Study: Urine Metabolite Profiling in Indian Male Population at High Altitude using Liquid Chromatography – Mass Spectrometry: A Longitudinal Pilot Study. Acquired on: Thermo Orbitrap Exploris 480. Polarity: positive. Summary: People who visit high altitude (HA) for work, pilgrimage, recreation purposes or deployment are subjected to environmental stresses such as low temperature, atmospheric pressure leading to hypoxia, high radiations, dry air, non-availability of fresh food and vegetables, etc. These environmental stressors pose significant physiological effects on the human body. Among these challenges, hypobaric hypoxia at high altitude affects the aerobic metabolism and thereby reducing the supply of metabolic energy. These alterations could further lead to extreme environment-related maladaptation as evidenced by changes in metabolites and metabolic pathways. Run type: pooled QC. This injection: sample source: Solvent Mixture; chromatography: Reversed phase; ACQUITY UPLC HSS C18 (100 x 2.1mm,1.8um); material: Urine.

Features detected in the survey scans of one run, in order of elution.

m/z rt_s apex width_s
491.2860 467 1.6e7 5
410.2909 467 1.3e7 7
473.2755 467 1.2e7 5
547.3057 467 1.1e7 9
513.2679 467 5.3e6 10
342.2281 467 4.0e6 5
215.1434 467 3.4e6 7
450.2706 467 2.6e6 6
485.2686 468 7.8e6 5
590.3114 468 5.4e6 9
279.2322 468 5.1e6 10
455.2648 468 4.5e6 6
297.2428 468 3.4e6 5
315.2534 468 3.0e6 5
426.3223 469 1.3e7 5
557.3262 469 8.6e6 4
469.3280 469 7.6e6 5
414.3010 469 7.0e6 11
373.2744 469 5.8e6 4
355.2637 469 4.4e6 5
478.2656 469 4.0e6 10
476.2324 469 3.5e6 5
459.2056 469 3.3e6 4
249.1489 469 2.5e6 6
301.2167 469 2.5e6 11
279.0938 469 2.2e6 5
432.3117 470 1.1e7 11
382.2054 470 3.4e6 4
318.2644 471 2.0e7 4
443.2340 471 1.6e7 4
527.2972 471 5.6e6 4
569.3328 471 4.5e6 5
302.3057 471 3.1e6 4
208.0794 471 3.0e6 4
386.2003 471 2.2e6 7
368.2802 472 1.9e7 4
158.1542 472 6.0e6 4
464.2861 472 2.1e6 19
356.2802 473 1.3e7 4
472.2550 473 5.4e6 4
319.1908 473 4.5e6 4
350.1427 473 3.3e6 5
399.2749 473 2.6e6 10
479.2765 473 2.5e6 5
244.2639 474 1.7e7 4
514.3020 474 1.1e7 5
303.2323 474 5.4e6 5
460.2550 474 5.1e6 4
332.3165 474 5.1e6 4
392.2803 474 4.1e6 6
519.2573 474 3.9e6 4
450.3224 474 3.5e6 5
254.1755 474 3.0e6 4
503.2605 474 2.2e6 4
344.2801 475 7.4e6 4
510.3282 475 7.2e6 5
362.2908 475 2.5e6 7
374.3636 476 1.4e7 7
203.1797 476 9.4e6 9
490.3020 476 7.7e6 12
370.2053 476 3.0e6 4
533.3076 476 2.3e6 5
256.1911 477 6.6e6 5
437.2153 477 2.5e6 7
221.1903 477 2.3e6 6
214.0978 478 8.3e6 4
286.2745 478 5.7e6 4
532.3489 479 2.6e6 7
488.3225 479 2.5e6 9
472.2185 479 2.2e6 4
405.2254 479 2.1e6 7
343.2961 480 1.2e7 4
432.2600 480 8.8e6 8
449.2517 480 3.3e6 10
219.1875 480 2.2e6 5
425.2476 481 1.5e7 4
493.2488 481 1.2e7 4
390.2857 481 8.2e6 4
418.1456 481 4.6e6 4
164.0378 481 4.2e6 4
444.2964 481 2.4e6 8
358.2958 482 5.1e6 5
510.3281 482 3.7e6 4
493.3017 482 2.3e6 4
394.2960 482 2.2e6 5
370.2958 484 2.7e6 5
362.3271 484 2.0e6 3
318.3008 484 9.1e6 4
258.2796 484 8.6e6 4
376.2601 486 1.7e7 4
279.2072 486 1.3e7 5
421.3182 486 1.2e7 4
209.1176 486 1.0e7 5
251.1282 486 8.8e6 4
398.2422 486 2.9e6 4
317.2117 487 4.1e6 5
205.1954 487 2.3e6 5
610.3954 487 2.3e6 5
198.1029 489 1.1e7 4
235.1696 489 2.6e6 5
286.2745 490 1.3e7 4
219.1747 491 1.2e7 3
346.2958 491 3.8e6 4
404.1874 492 7.9e6 4
427.2633 492 6.8e6 4
495.2645 492 5.8e6 4
185.1287 492 4.5e6 68
121.1013 492 2.4e6 5
402.3585 493 7.9e6 7
374.3271 493 4.3e6 7
304.3003 494 2.9e6 4
432.2388 495 1.7e7 4
437.1942 495 5.7e6 4
382.2053 495 3.6e6 5
446.2545 495 2.9e6 4
453.1681 495 2.5e6 4
261.1965 496 2.5e6 4
374.2907 497 4.5e6 5
314.3058 498 2.2e6 4
402.3221 499 7.5e6 5
185.1287 500 4.8e6 8
103.1312 502 3.0e6 7
374.3635 503 7.9e6 5
286.3108 504 4.7e6 4
346.3321 505 2.7e6 5
242.2845 506 1.6e7 4
458.3484 506 4.6e6 7
185.1287 506 4.5e6 4
356.3528 507 5.7e6 5
153.0660 507 3.4e6 12
358.3321 509 5.2e6 4
344.3164 509 3.0e6 3
185.1287 512 4.7e6 10
263.2121 512 3.0e6 6
344.3529 512 2.2e6 4
180.0657 513 7.3e6 9
130.0500 514 3.8e6 11
103.1312 515 2.6e6 15
144.1021 515 2.2e6 125
386.3271 516 1.7e7 4
146.0816 517 3.5e6 5
130.0500 519 3.6e6 5
358.3685 522 8.6e6 4
104.0707 524 3.0e6 12
130.0500 526 3.7e6 10
103.1312 526 2.7e6 10
372.3478 527 2.2e6 3
118.0864 528 7.6e6 89
284.3315 528 7.1e6 4
180.0657 528 6.8e6 22
185.1287 528 5.0e6 18
105.0336 528 4.5e6 61
130.0500 528 3.7e6 8
414.3585 533 6.5e6 4
104.0707 533 2.9e6 9
146.0814 537 3.8e6 27
103.1312 537 2.7e6 11
104.0707 538 2.9e6 12
101.0710 540 3.3e6 37
130.0500 541 3.6e6 20
180.0658 542 6.6e6 16
115.0696 543 5.8e6 7
149.0235 544 3.5e6 5
152.0708 544 2.9e6 41
115.0697 553 5.2e6 3
874.6480 554 2.3e6 22
153.0660 556 3.9e6 10
732.5472 556 2.5e6 6
688.5211 557 4.2e6 6
644.4948 558 6.0e6 6
115.0698 558 5.8e6 6
600.4687 559 7.8e6 6
141.0660 559 2.0e6 156
556.4425 560 8.2e6 6
512.4164 560 7.1e6 6
185.1287 560 5.2e6 17
468.3902 562 4.6e6 5
873.6446 562 4.4e6 26
734.5698 562 4.0e6 67
424.3640 562 3.3e6 5
899.6603 562 2.0e6 23
101.0710 563 5.0e6 22
507.2724 565 1.4e7 5
180.0657 565 6.3e6 9
153.0660 565 3.9e6 11
146.0814 565 3.8e6 37
523.2463 566 1.0e7 5
516.3326 566 5.3e6 5
585.3540 566 4.4e6 5
558.3797 566 3.7e6 5
337.2014 566 2.7e6 5
584.3951 566 2.4e6 5
556.3639 566 2.3e6 5
498.4888 568 1.4e7 3
130.0500 569 3.4e6 22
873.6447 570 3.6e6 15
118.0864 571 6.1e6 16
746.5629 571 2.3e6 7
180.0658 572 5.4e6 15
702.5367 572 4.3e6 6
899.6604 572 2.2e6 15
658.5105 573 6.9e6 6
115.0696 573 6.6e6 12
512.5045 573 1.1e7 4
614.4843 573 1.1e7 7
336.3266 573 3.1e6 5
570.4583 575 1.3e7 7
153.0660 575 3.4e6 18
482.4939 575 2.6e6 3
540.4114 575 2.5e6 5
166.0977 575 2.1e6 37
526.4321 576 1.6e7 6
124.0870 576 3.0e6 43
143.0817 576 2.6e6 35
482.4059 577 1.4e7 6
438.3797 577 8.4e6 5
101.0710 577 6.1e6 14
394.3534 578 4.5e6 5
496.3852 578 2.1e6 5
352.3215 579 7.9e6 5
465.3805 579 4.1e6 5
374.3033 579 2.1e6 4
570.5461 581 5.3e6 4
104.0707 582 2.2e6 23
782.5677 583 3.5e6 63
129.0660 583 2.7e6 52
166.0977 584 2.2e6 11
540.4995 585 1.5e7 4
642.4794 585 2.4e6 6
124.0871 586 3.3e6 12
136.0483 587 2.9e6 13
598.4532 587 2.7e6 6
338.3423 588 1.6e7 5
356.3529 588 6.1e6 5
469.4120 588 6.1e6 5
628.5001 588 3.1e6 6
378.3349 588 2.8e6 7
554.4270 588 2.8e6 6
540.5358 589 1.4e7 5
584.4740 589 5.0e6 6
496.4217 590 8.7e6 6
540.4479 590 7.0e6 6
118.0864 590 4.1e6 22
510.5253 590 3.4e6 4
510.4009 590 3.1e6 5
452.3955 591 5.7e6 5
408.3691 591 3.3e6 5
466.5355 592 9.2e6 4
136.0483 592 7.5e6 7
227.1255 592 4.8e6 15
353.2668 592 3.1e6 5
554.1766 594 1.7e7 5
371.1019 594 7.0e6 5
537.1503 594 2.9e6 5
282.2796 595 4.6e6 4
598.5774 597 7.9e6 4
382.3170 597 4.9e6 146
338.2906 597 2.3e6 118
602.4481 598 3.1e6 148
354.3372 598 2.6e6 5
646.4742 598 2.1e6 152
143.0817 599 3.6e6 9
396.3327 599 3.1e6 119
124.0871 600 4.5e6 8
101.0711 601 1.1e7 21
598.5776 603 2.7e6 4
568.5308 604 1.1e7 5
124.0871 604 6.1e6 6
171.1494 604 2.6e6 134
136.0483 605 4.1e6 6
124.0871 609 5.6e6 3
103.1312 609 3.9e6 7
568.5671 610 6.1e6 5
136.0483 610 3.5e6 4
101.0711 611 1.0e7 16
321.2640 611 2.8e6 125
174.1279 611 2.1e6 268
494.5667 612 1.8e7 4
124.0871 612 5.2e6 9
497.4069 614 1.9e7 5
406.3299 614 1.8e7 5
429.4059 614 8.6e6 5
422.3039 614 2.4e6 5
118.0864 615 2.9e6 27
341.3167 616 2.8e6 4
136.0483 619 1.6e7 5
227.1255 619 6.5e6 12
381.2982 619 4.4e6 4
626.6088 619 2.6e6 4
739.6066 619 2.0e6 5
124.0871 624 7.9e6 14
136.0483 626 4.3e6 8
143.0817 626 4.2e6 17
101.0711 627 9.4e6 11
596.5620 627 5.1e6 5
504.3609 628 2.6e6 5
1351.3746 631 3.7e6 221
1276.3549 631 3.4e6 221
1350.3738 631 2.6e6 222
171.1494 631 2.3e6 64
136.0483 634 5.4e6 10
1072.3088 635 2.6e6 12
702.2141 637 1.9e7 7
522.5981 637 5.4e6 13
596.5984 637 2.9e6 7
101.0711 638 9.0e6 7
707.1695 638 3.9e6 5
723.1434 638 3.4e6 6
136.0483 639 4.5e6 9
124.0871 641 1.0e7 9
143.0817 642 3.4e6 6
101.0711 645 9.6e6 13
143.0817 649 3.5e6 7
610.6138 656 2.1e6 10
103.1312 657 4.3e6 27
776.2329 663 5.1e6 6
781.1883 663 4.8e6 5
797.1622 663 4.3e6 5
143.0817 663 3.0e6 10
550.6293 663 2.7e6 11
338.3422 666 1.5e7 6
101.0710 671 8.8e6 10
143.0817 672 2.5e6 4
101.0710 674 8.8e6 3
143.0817 676 2.5e6 15
101.0710 680 8.8e6 10
101.0710 687 9.1e6 5
536.1662 687 2.6e6 5
871.1811 692 3.8e6 7
850.2517 692 2.7e6 7
855.2071 693 3.5e6 7
101.0710 694 8.9e6 12
101.0710 704 8.9e6 5
144.9823 704 2.3e6 72
152.0223 708 2.4e6 24
101.0710 708 8.9e6 6
101.0710 712 9.3e6 8
136.0483 718 1.7e7 78
610.1847 721 5.7e6 6
1299.2833 721 2.8e6 174
101.0710 729 8.8e6 4
101.0710 732 9.1e6 6
945.2000 732 2.6e6 8
929.2260 732 2.4e6 9
708.5120 734 9.3e6 7
776.5131 734 7.7e6 7
763.5177 734 3.1e6 7
685.4359 735 1.7e7 7
701.4100 735 4.3e6 6
680.4807 735 4.0e6 6
764.5747 735 3.1e6 6
122.0966 735 2.8e6 150
663.4541 735 2.5e6 6
101.0710 739 9.8e6 5
143.0817 743 2.4e6 20
1298.2849 744 2.5e6 175
101.0710 749 9.9e6 5
1300.2829 749 2.1e6 176
143.0817 751 2.4e6 8
1354.3720 751 2.1e6 224
139.9881 753 3.5e6 92
136.0484 754 1.7e7 6
143.0817 755 2.3e6 8
144.9825 755 2.3e6 9
136.0483 760 1.5e7 9
101.0710 763 1.0e7 21
1297.2843 765 2.2e6 175
136.0483 768 1.8e7 27
152.0223 768 2.5e6 61
143.0817 772 2.6e6 19
101.0710 774 9.9e6 9
152.0222 777 2.3e6 8
101.0710 779 1.0e7 6
139.9881 780 4.1e6 32
143.0817 782 2.6e6 5
152.0222 784 2.2e6 12
143.0816 789 2.3e6 6
101.0710 792 1.0e7 9
136.0483 798 1.8e7 32
111.0203 799 2.7e6 98
152.0223 799 2.3e6 13
143.0817 800 2.4e6 5
426.3434 803 6.6e6 11
470.3696 803 6.5e6 10
514.3959 803 5.5e6 10
440.3590 803 4.7e6 7
558.4219 803 4.1e6 14
454.3747 803 3.7e6 10
498.4009 803 3.6e6 10
484.3853 803 3.5e6 44
410.3485 803 3.4e6 16
528.4115 803 3.2e6 11
542.4272 803 2.7e6 18
387.2724 803 2.7e6 45
572.4376 803 2.4e6 10
586.4533 803 2.4e6 9
366.3220 803 2.3e6 14
327.2511 803 2.1e6 11
343.2460 804 2.2e6 29
143.0817 810 2.5e6 13
